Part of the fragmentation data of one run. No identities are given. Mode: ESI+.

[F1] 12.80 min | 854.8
(184.5, 187),(211.1, 210),(227.0, 999),(243.9, 221),(362.9, 206),(378.9, 187),(401.9, 187),(421.9, 243),(430.9, 206),(434.9, 202),(445.3, 225),(446.9, 363),(447.9, 587),(514.9, 288),(515.9, 198),(534.9, 213),(554.9, 187),(583.9, 195),(602.8, 232),(603.9, 191),(665.6, 202),(678.9, 225)

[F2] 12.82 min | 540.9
(60.8, 107),(130.0, 196),(131.0, 113),(135.0, 305),(159.0, 184),(161.0, 87),(199.0, 101),(201.0, 999),(227.0, 321),(231.1, 99),(242.9, 95),(263.2, 87),(267.0, 148),(271.1, 107),(294.9, 87),(334.9, 91),(336.9, 99),(442.2, 99),(517.8, 83),(538.6, 93),(539.3, 95),(540.9, 103)

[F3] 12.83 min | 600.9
(117.1, 135),(159.0, 311),(201.0, 235),(216.9, 102),(227.0, 999),(261.1, 130),(262.9, 132),(292.9, 151),(294.9, 221),(362.9, 488),(363.9, 118),(383.1, 102),(396.9, 123),(396.9, 144),(398.1, 123),(430.9, 455),(453.1, 105),(486.9, 118),(535.4, 121),(566.9, 139),(570.9, 146),(598.5, 128)

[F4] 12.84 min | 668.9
(159.0, 187),(227.0, 999),(249.2, 214),(258.9, 134),(271.0, 134),(287.2, 142),(295.9, 160),(336.9, 158),(362.9, 491),(363.9, 134),(397.1, 155),(427.2, 136),(430.9, 232),(435.9, 139),(436.9, 134),(462.9, 152),(464.9, 136),(465.2, 206),(491.0, 134),(498.9, 168),(507.4, 158),(600.4, 136)

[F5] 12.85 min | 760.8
(91.0, 227),(159.0, 396),(201.0, 294),(216.9, 316),(218.9, 310),(227.0, 999),(239.1, 230),(266.0, 329),(281.9, 233),(294.9, 236),(336.9, 294),(402.9, 217),(418.1, 207),(420.9, 386),(430.9, 230),(474.9, 351),(488.9, 281),(488.9, 211),(540.9, 281),(542.9, 294),(574.2, 217),(651.0, 207)

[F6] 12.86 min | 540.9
(130.0, 132),(135.0, 470),(153.0, 118),(159.0, 403),(180.1, 153),(198.0, 258),(201.0, 999),(211.1, 164),(216.9, 140),(222.0, 150),(227.0, 451),(242.9, 126),(243.9, 140),(266.0, 161),(267.0, 166),(268.0, 129),(268.9, 161),(270.0, 145),(270.3, 183),(275.1, 150),(472.2, 199),(540.9, 210)

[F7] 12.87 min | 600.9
(159.0, 219),(163.1, 120),(201.0, 148),(227.0, 999),(228.0, 193),(242.9, 80),(269.1, 90),(326.9, 187),(336.9, 88),(362.9, 495),(367.2, 80),(394.9, 165),(396.9, 117),(403.3, 92),(422.9, 80),(430.9, 148),(434.9, 87),(462.9, 92),(465.2, 88),(498.9, 205),(502.9, 95),(566.9, 173)

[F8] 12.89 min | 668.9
(205.1, 122),(227.0, 999),(228.0, 134),(253.0, 205),(277.2, 140),(294.9, 152),(303.2, 124),(350.1, 150),(362.9, 390),(430.9, 347),(434.9, 124),(447.9, 132),(490.9, 180),(498.9, 401),(500.1, 150),(566.9, 322),(592.5, 170),(599.2, 132),(634.9, 236),(665.6, 129),(666.4, 132),(666.8, 145)

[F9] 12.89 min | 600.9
(159.0, 412),(227.0, 999),(228.0, 169),(229.0, 151),(294.9, 270),(297.0, 230),(315.9, 151),(317.1, 172),(336.9, 283),(362.9, 695),(364.9, 145),(394.9, 148),(396.9, 166),(430.9, 612),(434.9, 157),(436.9, 163),(451.2, 178),(464.9, 160),(498.9, 400),(566.9, 347),(599.1, 151),(600.5, 224)

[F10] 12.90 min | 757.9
(159.0, 370),(160.0, 158),(227.0, 999),(257.0, 144),(271.0, 152),(310.9, 164),(351.0, 204),(362.9, 158),(381.3, 164),(413.3, 149),(420.9, 201),(430.9, 181),(488.9, 241),(498.9, 224),(537.9, 184),(553.0, 155),(556.9, 175),(559.5, 152),(566.9, 149),(624.8, 169),(625.0, 149),(756.3, 161)

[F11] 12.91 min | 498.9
(91.0, 110),(157.0, 42),(159.0, 999),(181.1, 40),(227.0, 605),(230.9, 58),(298.9, 57)

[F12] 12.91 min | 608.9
(159.0, 100),(201.0, 594),(202.0, 85),(227.0, 237),(228.0, 91),(266.0, 182),(267.0, 92),(269.0, 100),(271.0, 97),(294.9, 108),(335.2, 88),(336.9, 999),(338.9, 89),(362.9, 299),(378.9, 103),(404.9, 248),(405.0, 88),(430.9, 100),(469.9, 88),(473.0, 86),(493.0, 97),(606.4, 88)

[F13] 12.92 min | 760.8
(91.0, 130),(159.0, 293),(216.9, 260),(218.9, 177),(227.0, 999),(242.9, 114),(285.0, 120),(287.2, 112),(294.9, 224),(336.9, 169),(352.9, 171),(362.9, 252),(404.9, 226),(420.9, 301),(421.9, 140),(430.9, 165),(494.9, 106),(542.9, 155),(566.9, 234),(610.9, 112),(613.9, 104),(676.9, 132)

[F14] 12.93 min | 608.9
(130.0, 174),(133.0, 151),(135.0, 219),(159.0, 295),(162.9, 118),(174.9, 139),(201.0, 999),(202.0, 132),(222.1, 137),(227.0, 318),(229.0, 111),(266.0, 193),(269.0, 141),(336.9, 368),(362.9, 170),(397.8, 122),(404.9, 118),(453.3, 134),(469.4, 132),(478.8, 148),(606.8, 125),(607.4, 134)

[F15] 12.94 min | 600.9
(159.0, 172),(161.0, 153),(200.9, 132),(227.0, 999),(229.0, 120),(299.1, 148),(326.9, 137),(336.9, 148),(341.4, 167),(362.9, 193),(363.9, 127),(388.3, 113),(394.9, 132),(398.1, 118),(420.9, 196),(430.9, 405),(472.9, 115),(479.9, 139),(498.9, 438),(532.9, 125),(566.9, 193),(567.9, 170)

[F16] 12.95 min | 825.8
(159.0, 421),(210.0, 143),(227.0, 999),(362.9, 132),(363.9, 137),(420.9, 332),(430.9, 280),(498.9, 129),(506.2, 155),(537.9, 140),(554.9, 152),(556.9, 163),(557.1, 135),(624.9, 258),(678.9, 157),(692.9, 140),(693.8, 149),(706.8, 220),(749.8, 132),(774.8, 146),(823.5, 129),(823.8, 132)

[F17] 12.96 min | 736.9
(159.0, 237),(227.0, 999),(251.1, 162),(286.9, 168),(294.9, 189),(362.9, 444),(404.9, 165),(430.9, 354),(462.9, 165),(463.2, 162),(464.9, 153),(469.9, 174),(474.9, 183),(498.9, 174),(498.9, 222),(566.9, 297),(576.5, 162),(583.9, 147),(634.9, 333),(635.9, 282),(667.8, 162),(697.1, 177)

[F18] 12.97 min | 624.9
(135.0, 88),(159.0, 232),(201.0, 190),(216.9, 245),(218.9, 91),(227.0, 999),(230.9, 86),(294.9, 102),(298.9, 124),(309.0, 86),(309.1, 88),(336.9, 85),(356.1, 86),(362.9, 85),(414.1, 95),(449.3, 98),(484.9, 97),(486.9, 91),(488.3, 83),(622.0, 120),(622.5, 85),(624.6, 88)

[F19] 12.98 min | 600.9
(123.0, 226),(135.0, 190),(159.0, 504),(201.0, 182),(227.0, 999),(237.0, 141),(243.9, 135),(294.9, 234),(326.9, 176),(330.9, 202),(362.9, 486),(363.9, 152),(394.9, 155),(396.9, 182),(430.9, 879),(431.9, 161),(465.2, 173),(474.2, 146),(488.5, 141),(498.9, 404),(566.9, 173),(600.9, 167)

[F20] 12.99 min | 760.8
(142.0, 188),(159.0, 170),(201.0, 190),(216.9, 176),(227.0, 999),(286.9, 190),(294.9, 190),(298.9, 167),(336.9, 322),(353.9, 202),(362.9, 308),(363.2, 185),(367.2, 185),(400.2, 179),(404.9, 305),(422.9, 185),(430.9, 173),(488.9, 167),(514.3, 176),(531.5, 190),(608.9, 214),(734.8, 188)

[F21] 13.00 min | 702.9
(159.0, 85),(227.0, 999),(228.0, 60),(294.9, 106),(362.9, 302),(363.9, 56),(430.9, 90)

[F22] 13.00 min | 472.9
(91.0, 254),(107.0, 212),(116.1, 326),(131.0, 254),(133.0, 259),(135.0, 999),(141.0, 197),(159.0, 269),(201.0, 979),(217.1, 243),(227.0, 191),(267.1, 109),(271.0, 171),(305.1, 264),(323.2, 233),(355.2, 191),(397.3, 202),(439.3, 135),(444.1, 212),(471.3, 233),(471.4, 321),(473.2, 336)

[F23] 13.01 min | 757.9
(227.0, 999),(243.9, 144),(271.0, 167),(278.9, 147),(336.9, 167),(352.9, 297),(380.5, 150),(402.0, 179),(404.9, 144),(420.0, 176),(420.9, 173),(430.9, 394),(487.4, 170),(488.9, 230),(556.9, 202),(608.9, 380),(635.9, 158),(638.8, 193),(693.8, 150),(699.6, 147),(702.8, 147),(757.5, 170)

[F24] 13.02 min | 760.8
(91.0, 136),(135.0, 228),(159.0, 129),(227.0, 999),(228.0, 166),(243.9, 179),(284.9, 129),(285.1, 136),(336.9, 325),(352.9, 226),(362.9, 136),(404.9, 260),(421.9, 151),(422.9, 134),(424.1, 141),(430.9, 134),(462.9, 171),(472.9, 223),(488.9, 129),(540.9, 216),(540.9, 211),(638.9, 134)

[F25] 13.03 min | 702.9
(159.0, 85),(227.0, 999),(228.0, 47),(294.9, 149),(362.9, 245),(430.9, 126)

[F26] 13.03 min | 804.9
(159.0, 196),(160.0, 87),(213.0, 80),(227.0, 999),(228.0, 90),(272.0, 83),(362.9, 162),(362.9, 171),(402.9, 83),(430.9, 331),(444.3, 98),(463.9, 87),(530.9, 170),(531.9, 93),(566.9, 119),(614.9, 78),(634.9, 78),(637.1, 98),(638.9, 93),(702.9, 222),(710.8, 78),(770.9, 129)

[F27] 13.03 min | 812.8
(135.0, 183),(150.1, 167),(159.0, 250),(184.1, 177),(201.0, 459),(201.9, 190),(227.0, 909),(242.9, 334),(271.0, 280),(336.9, 999),(339.0, 235),(347.0, 186),(362.9, 379),(378.9, 173),(400.9, 173),(401.9, 312),(404.9, 414),(469.9, 193),(472.9, 710),(474.9, 283),(540.9, 206),(607.3, 241)

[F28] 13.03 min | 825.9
(159.0, 271),(218.9, 126),(227.0, 999),(242.9, 157),(276.9, 133),(284.9, 155),(294.9, 128),(352.9, 172),(362.9, 230),(378.9, 165),(416.9, 172),(420.9, 242),(430.9, 343),(488.9, 363),(498.9, 123),(589.9, 133),(624.9, 213),(692.8, 128),(703.9, 184),(713.8, 138),(760.8, 131),(812.8, 123)

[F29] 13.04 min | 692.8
(159.0, 394),(201.0, 539),(216.9, 195),(218.9, 138),(227.0, 999),(229.0, 151),(294.9, 160),(311.1, 140),(336.9, 176),(352.7, 140),(352.9, 460),(362.9, 204),(366.9, 171),(367.9, 154),(392.9, 168),(420.9, 140),(420.9, 193),(430.9, 195),(503.9, 157),(540.9, 165),(610.9, 138),(636.8, 151)

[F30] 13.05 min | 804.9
(159.0, 256),(201.0, 163),(227.0, 999),(228.0, 142),(294.9, 163),(362.9, 449),(430.9, 735),(461.0, 150),(464.9, 211),(466.9, 139),(472.9, 155),(498.9, 198),(498.9, 312),(515.0, 150),(530.9, 166),(533.2, 150),(556.9, 182),(568.3, 139),(634.9, 256),(634.9, 139),(702.9, 179),(802.5, 158)

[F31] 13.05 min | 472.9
(91.0, 111),(107.0, 166),(130.0, 137),(135.0, 307),(159.0, 365),(175.0, 134),(176.0, 152),(181.1, 149),(201.0, 999),(209.1, 134),(227.0, 275),(228.9, 158),(240.9, 114),(242.9, 181),(243.0, 114),(262.9, 111),(271.0, 129),(386.2, 120),(398.9, 169),(471.3, 117),(473.2, 178),(473.2, 117)

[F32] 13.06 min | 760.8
(159.0, 454),(160.0, 126),(201.0, 308),(227.0, 999),(229.0, 122),(336.9, 168),(352.9, 325),(354.9, 164),(362.9, 273),(378.9, 120),(404.9, 609),(420.9, 386),(422.9, 142),(430.9, 358),(442.9, 129),(469.9, 124),(498.9, 168),(502.9, 164),(541.9, 161),(571.9, 148),(608.9, 170),(636.9, 122)

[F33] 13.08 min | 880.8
(159.0, 571),(227.0, 999),(228.0, 157),(243.9, 171),(362.9, 300),(430.9, 265),(472.9, 387),(474.9, 162),(474.9, 227),(498.9, 162),(540.9, 320),(542.9, 195),(583.0, 190),(605.9, 160),(608.9, 709),(609.9, 149),(613.1, 165),(634.9, 157),(675.9, 162),(676.9, 368),(702.8, 157),(744.9, 363)

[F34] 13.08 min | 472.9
(91.0, 150),(135.0, 218),(137.1, 121),(159.0, 346),(174.9, 214),(175.0, 132),(187.1, 161),(201.0, 999),(203.1, 200),(215.1, 136),(226.9, 221),(228.0, 128),(235.1, 139),(254.9, 203),(280.9, 132),(297.1, 214),(310.9, 271),(334.1, 164),(339.2, 228),(348.9, 175),(431.2, 189),(473.2, 132)

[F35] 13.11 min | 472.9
(133.0, 111),(135.0, 128),(150.1, 103),(159.0, 362),(175.0, 145),(201.0, 999),(218.1, 123),(221.1, 128),(226.9, 121),(235.1, 192),(240.0, 86),(285.2, 96),(308.9, 96),(310.9, 101),(313.1, 157),(420.8, 125),(437.7, 123),(449.4, 133),(470.3, 103),(471.4, 111),(472.8, 125),(473.3, 128)

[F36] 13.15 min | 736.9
(159.0, 269),(201.0, 79),(227.0, 999),(228.0, 82),(271.0, 75),(294.9, 139),(336.9, 124),(362.9, 247),(363.9, 113),(379.1, 93),(381.3, 127),(394.9, 131),(430.9, 599),(431.9, 127),(437.3, 85),(489.9, 77),(498.9, 330),(499.9, 99),(530.9, 82),(566.9, 215),(634.9, 103),(702.9, 195)

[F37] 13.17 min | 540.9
(159.0, 146),(201.0, 999),(202.0, 61),(227.0, 231),(271.0, 40),(310.9, 68),(486.9, 45)

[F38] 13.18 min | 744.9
(159.0, 285),(174.9, 97),(201.0, 984),(202.0, 92),(227.0, 418),(242.9, 156),(278.9, 138),(294.9, 143),(336.9, 999),(337.9, 134),(362.9, 346),(380.9, 91),(404.7, 94),(404.9, 722),(405.9, 107),(430.9, 176),(472.9, 322),(499.2, 96),(560.8, 111),(580.9, 102),(582.9, 146),(714.9, 119)

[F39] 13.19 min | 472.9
(135.0, 91),(159.0, 509),(175.0, 239),(201.0, 999),(202.0, 79),(205.0, 107),(220.9, 107),(227.0, 245),(236.9, 113),(242.9, 116),(270.9, 107),(276.9, 156),(292.9, 79),(306.9, 93),(334.9, 99),(351.9, 136),(398.9, 79),(416.9, 113),(470.4, 77),(471.3, 116),(473.1, 79),(473.3, 85)

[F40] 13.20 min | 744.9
(159.0, 125),(201.0, 470),(227.0, 577),(242.9, 80),(271.0, 98),(294.9, 93),(336.9, 999),(338.9, 95),(360.9, 87),(362.9, 122),(404.9, 375),(444.9, 81),(472.9, 118),(498.9, 115),(499.9, 90),(514.9, 179),(540.9, 162),(541.9, 80),(544.9, 112),(558.8, 80),(630.8, 109),(743.0, 89)

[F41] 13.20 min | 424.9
(91.0, 88),(159.0, 67),(201.0, 94),(216.9, 86),(219.0, 77),(220.9, 999),(224.9, 73),(226.9, 153),(236.9, 68),(238.9, 94),(278.4, 89),(278.9, 79),(286.9, 111),(288.9, 716),(290.9, 79),(294.2, 89),(308.9, 94),(310.9, 95),(311.1, 85),(326.9, 83),(330.9, 94),(408.1, 92)

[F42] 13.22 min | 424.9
(91.0, 110),(149.0, 95),(159.0, 87),(162.9, 113),(184.9, 89),(209.9, 97),(220.9, 999),(224.9, 100),(227.0, 93),(238.9, 132),(244.9, 91),(250.9, 91),(264.9, 113),(272.9, 91),(282.9, 84),(286.9, 113),(288.9, 206),(292.9, 93),(308.9, 95),(366.9, 140),(370.5, 87),(414.9, 141)

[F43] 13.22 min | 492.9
(91.0, 71),(159.0, 146),(161.1, 87),(220.9, 999),(222.9, 67),(226.9, 106),(239.0, 85),(244.9, 110),(251.0, 112),(253.1, 70),(258.9, 93),(262.9, 91),(271.9, 70),(284.9, 71),(288.9, 409),(290.9, 75),(292.9, 74),(355.5, 74),(366.9, 81),(376.9, 70),(396.9, 71),(482.8, 81)

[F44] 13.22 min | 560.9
(159.0, 289),(201.0, 69),(220.9, 986),(221.9, 92),(227.0, 155),(242.9, 101),(280.9, 68),(288.9, 999),(290.9, 69),(310.9, 74),(314.9, 69),(326.9, 72),(384.9, 68),(392.9, 68),(394.9, 73),(400.8, 69),(408.9, 89),(416.9, 88),(418.9, 82),(424.9, 118),(498.9, 68),(560.8, 93)

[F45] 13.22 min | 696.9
(91.0, 94),(143.1, 97),(159.0, 183),(220.9, 105),(227.0, 329),(242.9, 114),(288.9, 999),(289.9, 169),(350.9, 117),(355.9, 92),(356.9, 128),(358.9, 84),(362.9, 89),(424.9, 164),(426.8, 83),(444.9, 88),(462.9, 84),(466.9, 97),(486.9, 84),(489.9, 86),(534.9, 89),(627.8, 92)

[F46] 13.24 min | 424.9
(91.0, 207),(159.0, 260),(161.0, 166),(220.9, 999),(221.9, 164),(227.0, 158),(239.0, 228),(248.9, 140),(250.9, 193),(277.1, 155),(282.9, 181),(288.9, 199),(304.9, 164),(308.9, 169),(338.9, 184),(344.9, 140),(350.9, 152),(358.8, 146),(360.9, 184),(363.2, 143),(370.9, 166),(377.8, 152)

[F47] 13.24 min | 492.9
(91.0, 133),(160.0, 113),(188.9, 119),(214.9, 173),(220.9, 999),(222.9, 159),(224.9, 119),(227.0, 167),(234.9, 113),(236.9, 125),(280.9, 125),(288.9, 312),(289.9, 139),(300.9, 139),(308.9, 103),(334.9, 105),(354.9, 109),(356.9, 117),(360.9, 107),(376.9, 109),(383.4, 131),(462.9, 173)

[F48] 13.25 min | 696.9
(159.0, 275),(167.1, 162),(220.9, 198),(288.9, 999),(350.9, 173),(356.9, 267),(402.0, 132),(424.9, 234),(433.2, 143),(433.9, 129),(490.8, 151),(490.9, 168),(496.8, 154),(498.8, 149),(515.8, 132),(532.8, 176),(536.8, 149),(588.8, 135),(614.7, 129),(636.8, 129),(642.8, 143),(696.8, 129)

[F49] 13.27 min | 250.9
(98.9, 106),(100.0, 104),(112.9, 210),(117.0, 114),(121.0, 143),(134.9, 106),(136.9, 102),(140.9, 434),(158.9, 999),(176.9, 266),(184.9, 129),(188.9, 131),(193.9, 156),(195.0, 112),(200.9, 127),(203.0, 183),(206.9, 133),(211.9, 116),(212.9, 125),(224.9, 120),(230.1, 112),(250.9, 114)

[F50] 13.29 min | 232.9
(99.0, 131),(112.9, 148),(114.9, 235),(130.9, 227),(135.9, 128),(140.9, 232),(143.9, 126),(150.1, 150),(158.9, 999),(161.0, 138),(170.0, 148),(180.9, 123),(183.0, 119),(183.9, 143),(189.0, 138),(194.9, 133),(195.0, 126),(199.9, 119),(201.9, 119),(212.9, 155),(216.9, 135),(222.9, 152)

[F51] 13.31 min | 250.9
(99.0, 108),(112.9, 170),(122.0, 127),(130.9, 119),(132.9, 110),(140.9, 638),(156.9, 108),(158.9, 999),(160.9, 201),(167.0, 112),(176.9, 201),(180.9, 114),(180.9, 160),(185.0, 125),(185.9, 147),(195.0, 214),(205.9, 112),(221.4, 125),(228.9, 121),(236.9, 116),(238.9, 168),(250.9, 140)

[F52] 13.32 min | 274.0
(140.9, 330),(158.9, 539),(176.9, 395),(186.9, 447),(198.9, 219),(204.9, 327),(208.9, 222),(211.0, 232),(214.9, 810),(216.9, 304),(231.0, 362),(232.9, 467),(233.9, 215),(234.9, 480),(237.9, 215),(248.9, 232),(250.9, 999),(251.9, 245),(252.0, 232),(252.9, 418),(256.9, 242),(257.9, 438)

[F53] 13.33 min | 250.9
(105.0, 105),(140.9, 251),(158.9, 999),(160.9, 123),(166.9, 101),(170.9, 91),(175.4, 90),(176.9, 255),(180.9, 90),(187.0, 151),(188.9, 86),(193.4, 93),(195.0, 112),(199.9, 93),(202.5, 90),(211.0, 115),(214.0, 86),(215.9, 85),(216.9, 87),(221.9, 86),(233.9, 90),(234.9, 108)

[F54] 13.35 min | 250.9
(100.0, 255),(140.9, 619),(144.9, 215),(158.9, 999),(166.9, 265),(168.9, 291),(174.9, 271),(176.9, 228),(181.9, 215),(185.0, 294),(186.9, 235),(186.9, 238),(191.9, 215),(194.9, 321),(198.7, 222),(200.9, 245),(203.9, 308),(211.0, 222),(214.9, 228),(216.9, 284),(230.9, 235),(234.9, 321)

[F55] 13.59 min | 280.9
(125.1, 226),(176.9, 196),(198.9, 172),(216.9, 202),(225.9, 193),(227.9, 461),(228.9, 306),(230.0, 190),(232.1, 184),(234.9, 196),(242.9, 178),(243.9, 187),(244.4, 184),(244.9, 280),(249.0, 196),(250.9, 175),(260.9, 330),(261.9, 178),(262.9, 277),(263.9, 999),(268.5, 223),(278.9, 291)

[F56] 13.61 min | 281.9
(133.1, 189),(143.0, 181),(152.9, 201),(176.9, 186),(182.9, 189),(185.9, 204),(205.9, 224),(208.4, 186),(213.0, 215),(213.9, 204),(216.9, 297),(222.9, 248),(225.9, 250),(227.9, 417),(234.9, 181),(242.9, 184),(243.0, 184),(245.9, 262),(258.9, 218),(261.4, 186),(263.9, 999),(264.9, 210)

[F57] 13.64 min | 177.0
(102.6, 152),(105.0, 150),(121.0, 214),(121.0, 125),(122.9, 483),(124.9, 157),(135.0, 177),(135.9, 132),(139.0, 222),(141.0, 827),(141.0, 132),(142.0, 135),(143.0, 127),(153.0, 257),(157.0, 187),(158.0, 152),(159.0, 688),(171.0, 177),(173.0, 172),(173.5, 140),(175.0, 264),(177.0, 999)

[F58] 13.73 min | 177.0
(95.0, 124),(101.0, 124),(101.9, 162),(116.9, 132),(121.0, 333),(122.9, 343),(123.9, 128),(124.9, 160),(128.9, 126),(135.1, 122),(141.0, 422),(143.0, 112),(151.0, 199),(154.0, 126),(156.0, 124),(157.0, 408),(158.0, 124),(159.0, 658),(160.0, 231),(173.0, 136),(175.0, 146),(177.0, 999)

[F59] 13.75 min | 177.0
(100.0, 123),(107.0, 133),(114.0, 133),(117.9, 147),(121.0, 229),(122.9, 886),(124.0, 137),(133.1, 125),(136.5, 115),(141.0, 392),(142.0, 115),(151.0, 169),(153.0, 117),(156.9, 133),(157.0, 171),(159.0, 768),(160.1, 115),(169.0, 127),(171.0, 123),(175.0, 195),(177.0, 223),(177.0, 999)

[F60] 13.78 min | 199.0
(112.0, 184),(114.9, 228),(116.9, 325),(122.9, 298),(132.0, 191),(134.9, 188),(137.9, 191),(139.0, 218),(141.0, 319),(153.0, 999),(154.9, 181),(155.1, 228),(157.0, 298),(158.0, 188),(159.0, 225),(161.0, 218),(163.9, 181),(171.5, 205),(174.0, 188),(175.0, 278),(177.0, 614),(193.0, 188)

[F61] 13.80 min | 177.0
(54.0, 87),(110.1, 99),(116.9, 110),(117.1, 100),(120.9, 129),(121.0, 267),(122.9, 840),(127.9, 112),(131.0, 159),(135.9, 104),(139.0, 154),(139.0, 347),(141.0, 578),(142.0, 116),(144.0, 140),(151.0, 248),(157.0, 590),(158.0, 127),(159.0, 680),(162.0, 95),(175.0, 455),(177.0, 999)

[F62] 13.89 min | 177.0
(80.9, 127),(101.9, 171),(113.0, 99),(116.9, 106),(121.0, 221),(121.9, 113),(122.9, 623),(132.0, 104),(133.0, 154),(139.9, 169),(141.0, 805),(143.0, 108),(151.0, 146),(152.0, 125),(155.0, 129),(157.0, 168),(158.0, 108),(159.0, 542),(160.0, 109),(160.9, 108),(175.0, 385),(177.0, 999)

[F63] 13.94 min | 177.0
(96.9, 165),(98.0, 181),(101.0, 178),(105.0, 211),(114.0, 162),(121.0, 542),(122.9, 938),(132.0, 172),(133.0, 208),(134.0, 218),(139.0, 233),(141.0, 993),(145.0, 190),(148.0, 187),(151.0, 340),(151.9, 248),(157.0, 297),(159.0, 818),(160.0, 202),(169.0, 190),(175.0, 717),(177.0, 999)

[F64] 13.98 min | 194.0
(93.1, 174),(121.0, 129),(122.9, 232),(131.0, 200),(132.0, 190),(134.0, 139),(135.0, 184),(135.9, 177),(138.0, 184),(140.9, 177),(140.9, 139),(141.0, 251),(142.0, 142),(144.9, 142),(155.0, 132),(157.0, 151),(159.0, 516),(163.0, 135),(169.0, 210),(172.0, 213),(175.0, 164),(177.0, 999)

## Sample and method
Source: Acropora yongei
Mass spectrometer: maXis
Method: C18 UPLC, positive ESI, maXis Q-TOF
Extract: 70% methanol
Material: coral tissue extract
Title: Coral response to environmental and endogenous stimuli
